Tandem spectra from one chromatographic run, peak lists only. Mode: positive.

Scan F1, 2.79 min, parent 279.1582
	86.068:49
	91.026:3
	93.041:2
	103.028:9
	120.056:100
	121.059:6
	131.025:15
	132.028:3
	166.065:7
	188.089:7
	195.015:2

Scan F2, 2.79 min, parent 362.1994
	70.034:35
	86.068:41
	116.043:8
	120.056:45
	126.033:6
	131.025:61
	132.028:7
	132.079:12
	138.068:7
	141.080:9
	142.062:15
	148.991:7
	156.081:29
	166.031:7
	166.067:20
	169.113:15
	183.094:10
	184.039:6
	188.089:48
	197.111:13
	201.106:91
	202.108:11
	215.123:46
	217.119:6
	247.117:14
	263.124:100
	264.131:15
	318.208:8

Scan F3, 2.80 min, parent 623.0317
	269.926:4
	289.931:5
	331.944:10
	351.951:5
	353.947:4
	373.958:4
	393.964:16
	413.971:12
	415.967:11
	455.981:13
	457.980:4
	475.990:17
	477.986:33
	540.004:79
	541.007:8
	558.015:25
	623.032:100

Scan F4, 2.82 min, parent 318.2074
	100.049:5
	103.028:6
	114.066:3
	131.026:88
	132.029:8
	171.129:3
	188.088:100
	189.092:11
	202.105:4
	301.181:4
	318.207:14

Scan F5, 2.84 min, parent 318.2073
	86.068:3
	100.049:21
	103.028:12
	130.042:2
	131.026:100
	132.029:7
	132.057:4
	144.058:4
	146.038:3
	159.071:10
	170.040:3
	171.129:3
	188.052:10
	188.088:63
	189.092:7
	202.105:11
	300.196:2
	301.181:3
	318.207:15

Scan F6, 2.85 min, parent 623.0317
	289.931:5
	331.944:7
	351.951:5
	393.963:16
	413.972:9
	415.966:9
	455.982:13
	475.990:15
	477.985:27
	540.004:76
	541.003:9
	558.014:24
	623.032:100

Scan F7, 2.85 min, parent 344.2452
	70.035:12
	72.051:16
	74.029:4
	84.015:5
	86.068:100
	87.071:10
	98.034:3
	116.045:3
	121.004:3
	131.026:3
	132.079:15
	142.064:3
	152.085:5
	157.149:3
	183.093:6
	183.131:11
	185.145:54
	186.147:4
	187.126:9
	188.077:3
	199.163:12
	200.112:4
	213.145:3
	215.121:5
	229.139:51
	230.147:5
	231.155:8
	233.134:3

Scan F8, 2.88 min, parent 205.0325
	68.967:14
	84.931:5
	93.007:5
	102.027:5
	103.027:9
	115.029:35
	119.024:15
	121.004:100
	122.004:5
	131.026:39
	132.029:6
	143.027:9
	145.007:21
	149.025:5
	149.041:9
	158.095:9
	177.037:9
	187.020:27
	205.030:21

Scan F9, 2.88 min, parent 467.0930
	120.056:24
	121.004:100
	136.053:8
	137.002:8
	147.020:12
	163.020:48
	175.020:36
	201.036:14
	203.018:39
	205.033:17
	227.018:9
	229.033:25
	229.137:21
	243.011:8
	243.051:8
	255.012:10
	297.032:8
	309.031:13
	309.064:13
	315.036:9
	337.060:27
	338.064:14
	339.077:96
	340.079:20
	365.058:17
	373.062:10
	391.069:9
	419.069:18

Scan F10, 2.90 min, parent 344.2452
	72.050:21
	86.068:100
	87.072:6
	110.044:3
	118.061:4
	121.004:4
	125.000:11
	128.082:3
	129.079:3
	132.079:13
	137.001:37
	138.004:6
	139.017:5
	163.017:3
	173.109:7
	179.014:14
	184.076:3
	185.146:41
	186.150:5
	187.125:3
	191.016:4
	199.163:22
	213.143:3
	229.141:6
	231.155:7
	233.028:18
	234.029:3
	245.171:8

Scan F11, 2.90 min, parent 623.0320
	331.944:8
	351.952:7
	393.963:18
	413.971:8
	415.966:9
	455.982:15
	475.990:16
	477.984:27
	540.004:84
	541.006:9
	558.014:25
	623.031:100

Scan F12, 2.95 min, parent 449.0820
	121.004:83
	122.008:8
	137.000:13
	147.022:11
	163.019:36
	175.020:49
	176.023:7
	177.035:32
	199.021:10
	203.016:26
	227.018:42
	228.022:8
	243.014:8
	245.029:47
	246.033:9
	269.030:8
	271.011:7
	281.069:20
	287.042:11
	309.066:19
	337.061:100
	338.065:22
	339.075:41
	340.080:9
	343.051:7
	365.058:19
	389.058:10
	413.058:7

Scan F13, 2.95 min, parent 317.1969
	98.069:12
	102.028:4
	116.045:2
	132.057:4
	144.058:4
	158.097:100
	159.071:12
	159.100:6
	160.075:2

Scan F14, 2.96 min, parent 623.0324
	289.932:4
	331.943:7
	351.954:5
	353.945:4
	355.071:5
	393.962:15
	413.974:9
	415.968:11
	455.984:12
	475.987:16
	477.985:29
	517.108:6
	540.004:77
	541.007:8
	558.015:22
	623.031:100

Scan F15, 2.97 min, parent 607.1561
	121.004:54
	130.026:72
	147.054:46
	148.038:30
	163.018:36
	175.020:38
	203.017:13
	205.033:10
	227.020:13
	229.037:10
	239.019:34
	245.030:45
	253.036:11
	257.031:24
	299.044:22
	335.080:13
	337.060:54
	338.064:10
	339.078:87
	363.079:23
	365.058:43
	389.060:13
	407.067:12
	419.071:17
	449.078:14
	461.081:100
	462.087:22
	491.092:17

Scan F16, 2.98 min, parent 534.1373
	121.004:9
	137.001:55
	138.032:19
	163.018:9
	175.019:34
	177.035:18
	179.014:20
	180.046:12
	203.016:14
	227.019:21
	245.030:81
	246.034:10
	269.032:9
	271.011:10
	287.044:18
	353.057:62
	354.061:11
	355.072:100
	356.075:20
	379.073:11
	381.053:51
	382.056:13
	405.054:22
	423.065:30
	447.065:27
	461.081:8
	465.076:47
	466.079:11

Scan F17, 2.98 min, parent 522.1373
	86.069:13
	121.004:84
	163.019:40
	175.021:22
	189.038:14
	203.016:14
	205.032:21
	217.030:13
	227.017:24
	229.033:27
	239.020:77
	245.030:35
	253.036:21
	257.031:51
	271.047:17
	299.043:38
	336.086:16
	337.062:51
	339.076:21
	351.040:27
	363.078:46
	365.058:15
	383.065:13
	389.064:17
	419.069:13
	443.072:17
	461.082:100
	462.084:33

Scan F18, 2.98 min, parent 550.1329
	121.004:44
	163.018:34
	175.020:8
	205.032:10
	227.019:9
	229.035:10
	239.019:47
	240.022:10
	245.029:11
	253.036:22
	257.031:34
	271.048:16
	281.033:17
	283.011:11
	299.043:40
	300.048:8
	323.045:8
	335.082:13
	337.061:22
	338.065:7
	363.078:28
	365.057:10
	389.058:13
	419.071:19
	443.071:13
	461.082:100
	462.085:29
	463.086:7

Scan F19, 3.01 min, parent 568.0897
	104.045:9
	121.004:54
	159.986:9
	163.018:32
	175.019:35
	177.035:9
	187.984:20
	203.017:21
	227.017:15
	229.996:17
	239.017:10
	245.030:38
	257.030:11
	309.064:9
	325.007:12
	337.062:57
	338.066:19
	339.077:100
	340.080:23
	363.078:21
	365.058:37
	366.062:10
	389.059:32
	390.061:11
	461.080:23
	462.083:26
	463.087:9
	550.078:13

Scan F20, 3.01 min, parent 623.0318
	121.004:4
	245.030:6
	289.931:4
	331.944:7
	337.063:5
	339.075:5
	351.951:5
	353.947:4
	355.071:7
	373.955:4
	393.963:15
	395.962:4
	413.971:8
	415.966:12
	455.984:14
	457.979:4
	465.076:4
	475.989:15
	477.985:29
	517.111:7
	540.004:77
	541.010:8
	558.015:24
	623.032:100

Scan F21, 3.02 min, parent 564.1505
	87.015:5
	104.044:26
	121.004:42
	163.018:33
	175.019:14
	205.033:8
	227.018:15
	229.034:9
	239.020:37
	240.022:6
	245.031:18
	253.036:10
	257.031:27
	271.049:10
	281.032:16
	283.012:11
	299.044:29
	325.021:7
	335.081:10
	337.062:35
	339.077:37
	363.079:25
	365.057:23
	389.059:21
	419.071:16
	443.071:14
	461.082:100
	462.085:30

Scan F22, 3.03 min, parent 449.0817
	121.004:100
	137.001:7
	147.022:17
	163.019:43
	164.023:6
	175.019:39
	177.036:26
	189.035:7
	199.022:8
	203.016:39
	217.032:7
	227.019:29
	229.036:11
	245.030:62
	246.033:9
	269.033:8
	271.008:6
	281.068:13
	287.043:10
	309.065:16
	337.061:78
	338.065:16
	339.077:74
	340.081:16
	363.077:8
	365.059:18
	389.058:10
	431.068:6

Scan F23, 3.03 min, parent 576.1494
	116.045:88
	121.004:31
	147.023:9
	153.034:8
	163.020:19
	175.020:8
	205.034:9
	229.035:12
	239.020:27
	240.021:8
	245.031:16
	253.036:12
	257.032:22
	271.048:10
	281.033:17
	283.013:8
	299.043:37
	335.082:8
	337.061:21
	339.076:9
	363.080:22
	365.059:13
	365.091:9
	389.056:11
	419.070:15
	443.072:12
	461.082:100
	462.086:27

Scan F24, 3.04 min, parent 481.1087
	121.004:77
	122.008:6
	137.000:8
	147.022:7
	153.033:13
	163.018:40
	175.019:34
	177.035:21
	203.017:31
	217.034:6
	227.018:25
	229.034:9
	245.030:72
	246.034:9
	269.031:7
	271.011:7
	287.043:12
	309.067:11
	337.062:63
	338.066:14
	339.077:100
	340.080:23
	363.078:9
	365.058:25
	366.061:6
	389.059:13
	413.061:6
	431.070:10

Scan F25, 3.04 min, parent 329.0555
	121.004:100
	122.009:6
	124.999:28
	137.001:4
	139.017:13
	147.021:6
	149.002:3
	153.033:2
	163.018:54
	164.022:4
	164.996:7
	167.015:3
	174.096:2
	175.018:21
	176.022:4
	179.013:2
	192.995:6
	198.132:2
	217.033:93
	218.038:9
	219.040:4
	231.047:3

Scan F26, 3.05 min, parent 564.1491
	104.044:22
	114.030:21
	121.004:62
	147.024:17
	163.020:47
	175.019:42
	182.026:14
	203.019:25
	227.018:25
	239.020:24
	245.031:72
	246.034:17
	257.029:18
	299.043:22
	337.062:64
	338.062:16
	339.077:100
	340.080:17
	363.078:21
	365.057:45
	365.092:19
	366.063:14
	389.060:35
	407.070:22
	431.068:16
	449.080:43
	461.082:55
	462.087:23

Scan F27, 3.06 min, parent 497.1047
	137.001:86
	138.004:6
	147.022:8
	175.019:31
	176.022:4
	177.035:9
	179.015:32
	180.018:3
	203.017:43
	204.020:4
	221.028:4
	227.018:8
	233.029:5
	245.030:26
	246.035:5
	287.043:4
	297.064:8
	325.062:12
	353.057:56
	354.060:14
	355.072:100
	356.076:22
	357.079:3
	379.073:3
	381.053:20
	382.057:4
	405.052:5
	447.066:4

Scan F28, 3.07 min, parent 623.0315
	160.055:4
	289.930:5
	331.945:9
	351.951:7
	353.948:4
	393.963:16
	413.970:9
	415.966:10
	455.983:17
	457.979:4
	475.990:17
	477.986:32
	540.004:80
	541.006:8
	558.015:24
	623.032:100

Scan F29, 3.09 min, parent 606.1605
	121.004:52
	126.031:32
	158.060:51
	163.019:26
	175.019:24
	203.015:12
	227.018:11
	245.030:48
	271.009:12
	287.043:11
	337.061:45
	338.064:12
	339.077:100
	340.079:17
	363.077:13
	365.057:57
	366.060:15
	389.061:15
	407.071:22
	431.071:15
	449.082:47
	450.087:13
	475.098:12
	477.077:15
	483.103:31
	484.106:11
	501.114:75
	502.118:27

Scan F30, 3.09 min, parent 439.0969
	121.004:42
	131.026:10
	137.001:5
	147.022:13
	159.022:5
	163.018:31
	164.021:6
	171.024:6
	175.019:50
	176.023:8
	177.035:76
	178.038:12
	188.088:8
	199.021:20
	203.017:16
	222.097:15
	227.018:90
	228.023:13
	245.030:75
	246.034:10
	281.069:17
	309.066:19
	337.061:100
	338.065:22
	339.075:22
	365.056:24
	366.058:6
	421.083:4

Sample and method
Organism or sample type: Pholiota flammans
Acquired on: impact HD
Study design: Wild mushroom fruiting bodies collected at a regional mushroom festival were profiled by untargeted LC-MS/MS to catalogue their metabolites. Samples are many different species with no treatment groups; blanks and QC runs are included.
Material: mushroom fruiting body tissue
Setting: wild collected, mushroom festival, rural
Extract: methanol
Data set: Mount Pisgah Mushrooms 2019 Samples
Tags: Mushrooms, Mount Pisgah
